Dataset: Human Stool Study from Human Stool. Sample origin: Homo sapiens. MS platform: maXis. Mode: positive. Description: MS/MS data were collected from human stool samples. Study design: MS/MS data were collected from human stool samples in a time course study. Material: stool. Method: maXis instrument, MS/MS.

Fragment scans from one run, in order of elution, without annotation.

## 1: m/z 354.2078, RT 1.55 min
91.0564 118
119.0181 70
119.0500 203
129.1012 460
136.0760 999
137.0807 91
138.0886 92
139.0860 80
159.1963 70
171.1489 74
200.1777 71
222.1336 72
223.1064 70
239.1507 153
240.1354 155
257.1563 76
294.1781 110
295.1855 100
311.2088 84
321.1907 115
323.2227 68
339.2046 96

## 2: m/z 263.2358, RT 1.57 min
52.9999 65
103.0555 260
104.0567 56
110.0700 91
113.1124 55
116.0550 53
118.0665 83
120.0812 999
121.0858 132
133.0947 53
149.0747 54
161.0071 53
165.1293 92
169.1362 72
172.9281 57
173.1190 55
180.0711 54
183.0413 58
185.0206 59
198.0668 55
215.1868 54
218.1374 64

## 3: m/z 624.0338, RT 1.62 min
393.9697 37
455.9875 39
475.9935 30
477.9883 38
540.0059 124
558.0174 45
622.0291 999

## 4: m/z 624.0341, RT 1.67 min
393.9700 67
455.9872 42
475.9949 41
477.9877 73
540.0048 198
541.0122 33
558.0159 53
622.0283 999

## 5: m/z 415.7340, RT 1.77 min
129.1016 704
141.1016 372
147.1116 215
157.0978 385
169.0422 168
169.0974 210
185.0870 196
185.1267 196
185.1658 999
213.1597 374
226.1219 267
231.1581 175
248.1556 294
257.1363 254
262.1376 158
266.1463 288
284.1210 320
318.8155 164
321.1267 170
333.0543 185
363.1840 200
412.2207 177

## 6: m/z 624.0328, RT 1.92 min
393.9664 48
415.9706 33
455.9877 46
475.9917 38
477.9871 94
540.0040 143
541.0062 39
558.0157 55
622.0289 999
624.0321 47

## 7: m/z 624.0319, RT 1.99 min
393.9676 49
413.9788 44
415.9739 35
476.0019 33
477.9882 82
540.0059 169
541.0064 30
558.0161 60
622.0298 999
624.0336 41

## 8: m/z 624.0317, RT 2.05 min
351.9608 39
393.9728 45
413.9777 32
475.9882 37
477.9894 68
540.0077 148
558.0175 56
622.0301 999

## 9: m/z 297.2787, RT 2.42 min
50.0792 125
91.0543 178
105.0668 130
109.1076 156
119.0505 209
122.1018 137
129.1036 204
130.0554 122
131.0934 122
136.0753 999
137.0767 296
141.1331 137
160.0751 118
163.1462 142
165.0602 120
166.0900 176
182.0850 185
191.1786 123
221.2264 123
245.8877 123
256.9435 130
261.9091 127

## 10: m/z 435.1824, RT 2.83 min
129.0981 170
130.1034 121
135.9346 122
137.0330 124
141.9594 127
157.1007 131
174.0405 124
187.0998 179
217.1145 208
237.1075 141
245.1142 124
287.1130 215
293.0715 131
311.1678 164
345.1954 131
347.1901 198
351.1409 124
353.8241 134
361.1468 555
366.2247 153
413.1816 121
435.1804 999

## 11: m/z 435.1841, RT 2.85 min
95.0645 95
120.0790 133
124.0844 98
129.1012 112
136.0754 142
196.1495 106
209.9788 106
223.0760 103
235.1116 100
243.0936 121
243.9963 107
249.9345 110
273.1481 111
281.1461 123
294.8748 99
314.1514 100
337.1443 111
356.9836 106
361.1476 454
398.1970 110
413.1620 99
435.1803 999

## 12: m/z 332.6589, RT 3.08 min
110.0716 557
119.0491 116
120.0812 332
135.0684 138
136.0771 601
137.0808 84
146.0602 108
156.0779 999
157.0790 89
162.1057 76
166.0610 84
173.1297 78
174.0901 116
192.1029 81
193.0954 116
207.1194 114
212.1027 75
235.1169 267
237.1238 79
253.1326 167
283.1428 97
287.1271 76

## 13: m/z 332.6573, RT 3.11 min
91.0565 165
110.0721 682
116.0729 128
119.0506 144
120.0807 388
121.0622 119
135.0687 183
136.0757 774
137.0797 134
149.0529 111
156.0770 999
157.0828 121
171.1522 132
173.1300 174
174.0899 256
192.1028 262
193.1004 121
220.0038 106
235.1194 511
237.1228 153
238.1301 127
253.1298 279

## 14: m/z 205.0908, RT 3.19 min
63.9052 144
88.0943 142
95.0257 144
98.9752 237
100.9903 662
103.0530 142
113.0405 151
115.9865 146
119.0050 233
126.0472 299
139.0512 527
139.0848 140
143.0033 166
145.0201 616
149.0067 151
157.0018 146
161.0653 540
163.0270 644
168.9234 137
181.0343 153
183.0797 233
189.0422 999

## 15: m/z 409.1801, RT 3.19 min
120.0830 257
129.1023 245
131.0911 114
134.0618 175
136.0757 427
147.1129 144
157.1079 164
164.1091 190
187.1082 153
207.0590 165
217.0862 139
219.1547 132
242.1857 152
244.1246 124
250.1161 123
272.1011 158
281.1049 122
296.0844 114
298.1284 109
327.1763 111
349.1714 114
409.1803 999

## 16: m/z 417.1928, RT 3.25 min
93.0481 253
103.0579 275
110.0733 506
120.0813 999
121.0838 345
122.0703 147
129.1013 301
132.0780 143
136.0750 142
141.1059 170
157.0976 146
159.0934 289
165.0536 148
166.0936 162
167.0931 179
168.0761 142
179.0926 310
182.0768 151
185.1657 261
195.0869 164
225.0955 142
371.1584 190

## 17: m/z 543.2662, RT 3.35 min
110.0723 219
136.0791 48
166.0586 50
171.1446 43
182.0814 78
195.0875 144
220.1055 67
229.1528 46
237.1330 71
279.1330 999
280.1339 132
292.2156 44
302.0927 55
324.1320 69
336.2013 177
363.1224 49
439.1585 193
440.1555 80
476.2076 53
510.1914 119
511.1985 69
522.2734 57

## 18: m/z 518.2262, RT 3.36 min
110.0718 188
111.0611 288
155.0841 157
176.0374 395
181.0606 198
183.1066 188
198.0873 198
208.0689 186
209.0983 167
229.1556 646
230.1582 181
260.1044 167
272.0672 193
275.0667 193
279.1324 167
283.0565 175
290.0757 164
309.1435 999
310.1332 191
370.1155 151
501.2066 204
518.2335 212

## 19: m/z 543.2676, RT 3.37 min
110.0725 366
182.0817 43
187.0697 42
195.0872 120
196.0900 42
209.1397 40
237.1336 70
265.1296 57
279.1332 999
280.1349 150
306.1205 43
324.1290 84
336.2012 155
337.2010 64
393.2224 41
439.1572 219
440.1585 51
482.2001 42
483.2040 50
510.1928 107
511.1913 53
522.2709 47

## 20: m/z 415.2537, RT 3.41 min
120.0803 164
129.1047 141
133.0872 999
141.1001 135
159.1127 261
173.1284 289
177.1119 319
185.1670 115
200.0791 152
207.1216 126
215.1396 162
236.1124 119
237.1229 112
244.0851 115
250.1199 115
255.1147 117
261.1231 151
284.1117 132
291.1514 127
298.1607 124
325.1251 120
380.1832 132

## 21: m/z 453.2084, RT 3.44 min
110.0767 49
118.0863 36
120.0814 87
143.1198 54
148.1054 35
149.0517 34
158.0996 34
167.0890 39
168.9674 34
170.9108 35
179.1200 34
205.0965 37
235.1025 39
245.1318 37
254.1283 42
268.1321 35
288.1337 40
311.1209 46
345.0667 39
432.2336 35
446.6801 35
453.2101 999

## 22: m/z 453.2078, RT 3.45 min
120.0834 59
128.0704 55
129.1033 107
142.0840 40
147.0839 40
150.0561 56
159.1137 38
166.0889 42
172.0740 40
183.1111 40
186.1269 41
193.0991 54
197.1418 41
203.0774 40
204.0947 43
229.1607 56
264.1400 40
314.0774 40
330.2887 49
423.1897 40
439.2417 40
453.2092 999

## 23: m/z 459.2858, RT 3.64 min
131.0730 43
133.0876 999
134.0906 103
169.1393 55
175.0985 41
177.1143 428
178.1170 73
215.1410 87
217.1455 47
221.1387 47
239.1527 35
459.2838 46

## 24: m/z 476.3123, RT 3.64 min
89.0624 38
131.0712 49
133.0876 999
134.0914 89
175.0989 65
177.1136 493
178.1162 88
221.1389 88
239.1526 44
249.1184 78
265.1663 63
283.1738 43
371.2321 39
415.2571 38
459.2837 184
460.2868 60

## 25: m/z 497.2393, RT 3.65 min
110.0623 38
121.0837 30
124.1187 30
156.0215 57
158.0935 34
165.0795 36
173.0912 36
185.1016 30
187.1066 35
199.1821 77
201.1236 48
216.1052 43
235.1138 31
237.1313 41
258.1964 30
285.0201 36
340.9718 42
352.1622 32
424.9578 34
454.2145 30
495.1974 41
497.2394 999

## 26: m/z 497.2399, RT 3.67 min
110.0723 56
120.0811 98
131.0604 54
139.0523 77
141.1226 54
156.0154 112
159.0798 58
166.0846 72
187.1038 75
197.1296 59
201.1210 55
214.1602 55
220.1074 66
227.1154 77
229.1586 61
300.1347 56
317.0888 60
322.9680 61
356.3787 64
376.9631 70
495.2449 129
497.2411 999

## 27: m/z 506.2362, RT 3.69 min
104.0548 166
110.0736 567
120.0813 136
132.1021 246
164.1192 345
167.0837 154
184.1063 161
203.1378 185
209.1412 999
210.1476 251
212.1046 570
236.1234 136
237.1367 743
238.1240 369
283.1357 203
307.0046 146
330.1317 206
334.1543 187
352.1649 182
467.1927 782
468.1966 234
499.1646 136

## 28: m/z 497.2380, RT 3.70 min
120.0794 33
136.0783 40
215.1432 37
437.2399 270
438.2429 60
439.2371 31
495.2430 999
497.2424 114

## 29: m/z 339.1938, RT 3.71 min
110.0734 132
120.0815 311
122.0623 204
126.0928 103
129.1196 113
136.0779 488
137.0826 96
138.0661 153
163.0880 314
177.0934 99
181.1006 663
181.1335 135
182.1027 98
196.0981 999
197.0831 293
219.1185 130
229.1531 128
247.1405 122
262.1376 117
265.0862 113
280.1160 112
287.1392 97

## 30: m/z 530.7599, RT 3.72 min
110.0723 566
120.0823 999
121.0836 114
156.0118 145
171.1117 117
183.1144 334
187.1069 146
195.0880 267
200.1073 104
207.0864 144
212.1228 161
217.0988 136
225.1004 140
228.1341 268
229.1156 214
235.1065 246
263.1034 174
264.1075 148
282.1240 143
351.1423 110
353.1603 122
370.1850 115

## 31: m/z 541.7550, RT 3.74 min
110.0721 185
132.1037 175
166.0619 144
167.0823 87
181.1087 298
192.0773 317
203.1406 180
209.1047 999
209.1405 119
210.1070 151
212.1034 235
219.1260 130
237.1346 104
238.1195 187
247.1198 93
283.1399 117
308.1722 179
309.1806 102
330.1309 91
467.1895 133
538.2260 294
539.2288 95

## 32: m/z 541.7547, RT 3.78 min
110.0732 266
120.0823 152
132.1034 266
147.0778 198
159.0908 147
166.0610 276
181.1099 276
192.0770 332
209.1045 999
210.1035 186
211.1070 180
212.1047 323
229.1549 243
238.1198 210
257.0914 147
261.1268 149
277.1099 137
308.1702 291
330.1292 260
351.2048 162
497.2325 140
538.2311 471

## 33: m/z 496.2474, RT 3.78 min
119.0503 160
120.0833 219
136.0776 172
147.0440 266
149.0625 166
156.0138 192
161.0616 254
163.0349 166
167.1185 167
175.0406 461
185.1667 192
194.1197 607
213.0612 269
235.1245 173
283.1003 229
351.0870 255
408.1463 961
409.1464 357
437.2387 176
438.2451 182
493.2318 176
496.2492 999

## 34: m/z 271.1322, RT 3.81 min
100.9928 232
139.0526 285
143.0041 158
145.0183 971
152.0603 105
161.0651 500
163.0291 554
165.0015 266
174.0737 185
183.0780 449
187.0275 141
189.0447 673
196.0857 263
205.0923 221
207.0546 729
215.0615 150
227.1051 671
233.0703 999
234.0746 120
249.1170 602
251.0815 549
271.1303 483

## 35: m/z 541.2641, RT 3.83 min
111.0465 78
116.0727 73
136.0759 104
157.1297 92
159.0927 55
184.1495 55
187.1021 56
199.1136 56
209.1075 154
213.0777 67
215.1417 101
217.1259 69
223.1615 99
229.1544 129
277.0921 59
289.0853 61
306.1427 60
308.1739 75
397.2121 60
538.2280 78
539.2693 63
541.2635 999

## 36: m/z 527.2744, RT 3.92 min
110.0724 90
120.0824 196
136.0873 53
141.1037 75
166.0606 112
169.0978 145
181.1085 102
187.1086 727
188.1105 77
192.0780 180
201.0855 41
209.1036 639
210.1058 67
261.1363 31
298.1393 113
304.1777 36
322.1879 326
323.1904 66
376.1980 34
417.2180 37
445.2076 50
525.2896 999

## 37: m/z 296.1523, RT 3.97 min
100.9904 630
122.1000 494
123.1221 541
140.9964 500
141.0658 458
145.0176 518
161.1362 820
162.0731 470
166.1273 494
187.0707 446
189.0410 999
199.0363 494
207.0536 850
227.1197 684
233.0656 636
234.0723 589
236.8681 541
237.0619 619
253.1951 458
273.1248 458
278.0973 648
280.1679 464

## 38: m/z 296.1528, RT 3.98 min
91.0528 560
93.0705 637
107.0882 620
109.1018 565
111.0404 456
120.0827 565
121.0998 620
133.1025 648
135.1156 999
149.1332 741
160.0756 763
163.1473 582
165.1280 648
168.9988 659
175.0601 543
180.0741 494
186.9809 478
189.0432 505
193.0300 779
193.0639 445
221.1361 637
234.0756 560

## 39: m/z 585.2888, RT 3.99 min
99.0456 81
156.0089 54
169.0988 56
173.1237 55
187.1087 56
215.1413 71
229.1141 68
229.1587 67
242.1561 54
265.1011 58
281.1735 56
285.0163 75
285.1852 73
286.1396 88
337.1039 73
342.1089 56
348.1688 55
354.9631 61
388.1572 76
412.2141 56
583.2950 121
585.2908 999

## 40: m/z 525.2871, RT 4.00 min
110.0724 100
120.0803 49
129.1042 71
136.0821 122
159.1162 51
169.0978 94
173.1289 68
181.1086 84
187.1077 483
197.1367 49
209.1032 401
215.1388 107
227.1030 58
229.1551 168
270.1420 45
298.1405 69
322.1889 103
323.1930 83
355.1316 55
427.1952 53
445.2166 58
525.2886 999

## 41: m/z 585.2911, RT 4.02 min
129.1031 37
171.1144 45
185.1291 34
200.1378 32
227.1765 35
229.1536 41
268.1618 35
525.2888 125
526.2959 42
583.2938 999
585.2916 185

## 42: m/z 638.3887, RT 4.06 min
134.0973 37
135.0604 44
139.0442 39
173.1278 63
185.1694 53
199.1023 40
214.1735 44
261.1606 39
283.1732 48
318.6812 40
331.2037 42
341.1568 38
341.1862 54
403.1951 37
418.2081 39
435.1761 45
443.1586 50
470.2092 42
538.6089 39
539.7305 44
569.3177 39
638.3887 999

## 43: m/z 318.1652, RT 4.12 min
119.0896 438
120.0789 575
132.0836 762
136.0746 566
137.0565 538
145.0181 529
152.0551 383
159.0928 817
161.0686 566
166.0602 406
183.0761 497
185.1002 452
188.1101 401
227.1111 552
231.1146 410
233.0633 730
247.1425 479
248.1433 611
257.1633 999
258.1711 479
283.1509 383
302.1555 474

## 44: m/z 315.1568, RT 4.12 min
119.0050 212
139.0524 375
145.0167 555
146.0251 221
152.0641 223
161.0678 536
163.0260 290
174.0717 371
183.0766 251
189.0435 572
190.0425 221
196.0843 349
207.0539 425
233.0704 999
234.0746 219
240.1053 236
244.1111 268
251.0829 581
259.0875 230
277.0941 425
293.1478 529
315.1565 843

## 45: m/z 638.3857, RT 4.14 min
72.0143 42
113.0701 37
129.1034 38
136.0781 58
157.0965 37
187.1018 60
210.1805 38
213.1563 41
321.1227 44
343.1634 42
356.1729 54
373.1160 38
379.2188 74
407.1157 38
441.1519 42
447.4366 38
456.1444 41
484.6684 37
523.2687 66
601.1827 38
636.1407 45
638.3881 999

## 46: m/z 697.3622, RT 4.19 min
129.1041 39
133.0899 23
136.0743 31
183.1271 21
186.1277 31
258.1012 17
269.1219 24
283.1859 17
336.1264 21
383.2091 17
395.2729 17
409.3723 17
432.5224 17
453.1430 19
468.2749 26
493.2872 18
511.1539 23
585.0778 20
629.6640 21
675.3602 18
695.2024 20
697.3622 999

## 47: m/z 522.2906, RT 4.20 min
110.0787 385
119.0894 311
120.0781 999
129.1023 533
136.0772 556
159.0923 467
164.0717 649
201.1289 385
207.1166 307
215.0844 311
226.1208 494
259.0665 474
263.1486 400
316.1342 501
344.1437 338
347.1704 459
356.6678 311
366.1767 315
385.1990 303
399.7172 307
402.0653 365
445.2774 327

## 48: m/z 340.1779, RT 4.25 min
112.0514 456
120.0833 493
147.1344 450
160.0777 999
163.1173 518
164.0724 679
175.0753 783
196.0630 574
208.0580 561
220.0217 481
233.0668 561
239.1426 456
244.1017 666
268.1154 469
276.1621 462
277.0890 654
290.1288 487
307.0661 592
316.1671 462
320.1512 574
322.1153 500
338.1721 839

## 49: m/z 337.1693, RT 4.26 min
100.9921 174
120.0799 239
124.0764 181
136.0778 832
137.0458 183
139.0526 176
152.0641 489
164.0710 999
165.0789 178
174.0769 200
182.0876 181
189.0441 408
189.1310 200
196.0922 211
233.0680 236
240.1132 213
240.1488 202
251.0816 311
293.1405 278
315.1591 183
321.1235 192
337.1687 756

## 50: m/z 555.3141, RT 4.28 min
111.0752 181
120.0832 339
132.1103 213
155.0829 151
199.1128 156
199.1811 150
201.1257 183
217.1184 157
223.1586 143
227.1039 300
229.1545 999
230.1124 157
240.1292 183
243.1337 153
244.1303 156
291.1658 143
339.1691 143
340.1473 143
395.1545 146
465.1927 163
511.2521 159
541.2595 161

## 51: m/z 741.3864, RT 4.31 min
159.0932 26
177.1036 24
185.1662 34
186.1250 24
196.0975 29
287.0995 27
295.1578 24
299.0740 24
359.1927 25
366.0080 27
382.0881 27
443.1981 35
461.5282 24
516.2718 25
529.4938 28
584.3951 25
586.9590 25
590.2722 25
610.7493 28
633.9857 28
661.1831 24
741.3856 999

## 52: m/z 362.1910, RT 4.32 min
120.0826 222
129.1028 195
139.0767 146
145.0173 161
150.0880 158
156.1358 153
173.1284 158
180.0713 175
180.0983 254
207.0498 161
230.1334 146
233.0699 210
234.0651 172
235.0718 149
244.1272 187
277.0974 211
325.1213 153
337.6609 153
338.1597 156
359.6850 548
360.1809 176
362.1880 999

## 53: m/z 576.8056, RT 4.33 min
110.0721 93
120.0810 211
141.1022 443
166.0619 152
169.0972 681
170.0994 68
181.1080 170
189.1220 150
192.0768 153
199.1067 83
209.1034 999
210.1080 116
231.1127 88
286.1757 640
287.1785 86
298.1388 201
322.1861 799
323.1896 130
376.1974 89
445.2065 76
490.2749 70
528.2465 125

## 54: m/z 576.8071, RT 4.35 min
110.0726 98
120.0812 222
141.1025 269
166.0614 106
169.0972 474
170.0997 52
181.1083 161
189.1228 141
192.0765 184
209.1028 999
210.1057 84
270.1459 54
286.1758 559
287.1801 111
298.1400 266
304.1757 59
322.1857 490
323.1899 162
376.1953 89
445.2059 85
490.2680 63
528.2419 77

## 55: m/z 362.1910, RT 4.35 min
98.0606 452
117.0721 448
120.0807 851
133.0869 407
143.0832 312
145.0925 308
150.0924 460
173.1347 465
186.1387 345
199.1499 419
216.0769 312
226.1217 617
233.0678 469
235.1374 350
243.1261 423
255.0861 370
255.1131 317
258.0790 510
261.1697 403
303.1155 407
359.6831 526
362.1912 999

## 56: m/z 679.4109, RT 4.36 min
99.0457 188
120.0824 274
132.1012 226
133.0866 999
141.1031 221
153.0297 221
169.1002 304
177.1106 504
178.1150 238
187.1042 255
203.1371 257
242.1297 200
249.1243 252
270.1458 216
300.1906 790
301.1948 255
346.1825 264
355.1568 309
364.1633 197
401.2501 197
410.1371 233
516.5388 202

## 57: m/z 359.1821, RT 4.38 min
110.0949 250
120.0796 250
129.1016 443
142.1266 254
170.0639 388
173.1267 302
187.1454 315
197.0869 238
199.1325 312
199.1799 403
205.0862 250
227.1709 348
233.0742 535
277.0981 293
280.1271 284
310.1233 257
314.1760 238
337.1516 422
337.1800 257
337.6619 272
339.1254 250
359.1819 999

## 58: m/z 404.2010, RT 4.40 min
99.0464 315
115.0529 409
136.0765 275
142.1243 230
143.1174 240
160.0802 227
176.0701 270
180.1012 240
187.1400 289
194.1043 312
223.0425 200
241.1035 232
244.1236 214
248.1214 206
285.1157 342
305.1528 254
306.1526 422
363.2112 246
370.1462 227
375.1383 227
375.1961 235
404.1983 999

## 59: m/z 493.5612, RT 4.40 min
110.0721 999
120.0820 717
129.1054 227
136.0761 678
159.0929 211
166.0629 401
179.0966 275
192.1013 265
195.0823 211
201.1234 246
207.0991 228
207.1242 230
235.1176 673
237.1248 575
238.1271 265
245.1266 232
283.1414 432
287.1553 211
300.1251 234
371.1683 218
376.1843 274
400.1591 296

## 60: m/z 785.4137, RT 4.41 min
120.0808 45
155.0715 27
169.1043 31
177.0959 32
208.1021 27
231.1057 27
233.1195 27
281.1528 27
338.1744 32
339.1511 31
397.2298 28
400.2044 27
414.1109 28
446.2684 27
492.5993 28
500.2567 36
569.3716 29
593.4792 27
613.6224 27
632.1812 27
766.3118 37
785.4149 999

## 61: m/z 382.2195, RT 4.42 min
111.0459 725
121.0870 528
126.0919 528
133.0839 619
155.0691 903
163.0280 705
168.1002 654
174.0744 669
176.0658 528
189.0432 893
205.0869 619
207.0523 999
227.0582 634
233.0674 685
234.0757 543
240.1151 533
251.0780 847
277.0963 583
337.1643 609
342.1610 609
374.2054 578
374.6996 725

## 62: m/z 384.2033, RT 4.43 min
105.0722 85
120.0800 203
127.0511 80
133.0886 120
144.0757 134
166.0550 113
166.0865 98
167.0940 88
169.0994 85
189.0483 102
211.9042 77
221.1355 83
234.0749 74
240.1203 148
244.1234 76
251.0787 135
284.1134 92
354.2095 86
374.2101 87
381.6940 346
382.1982 168
384.2046 999

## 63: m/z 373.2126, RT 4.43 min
101.0453 214
115.0847 198
129.1298 205
132.0600 203
133.0861 999
134.0847 509
144.0831 262
145.0634 198
146.0971 315
173.0037 251
173.0782 194
177.1081 500
180.0935 176
187.1461 390
197.1221 276
221.1325 189
229.1447 176
255.1463 214
294.1514 235
303.6740 189
305.1549 185
371.2557 178
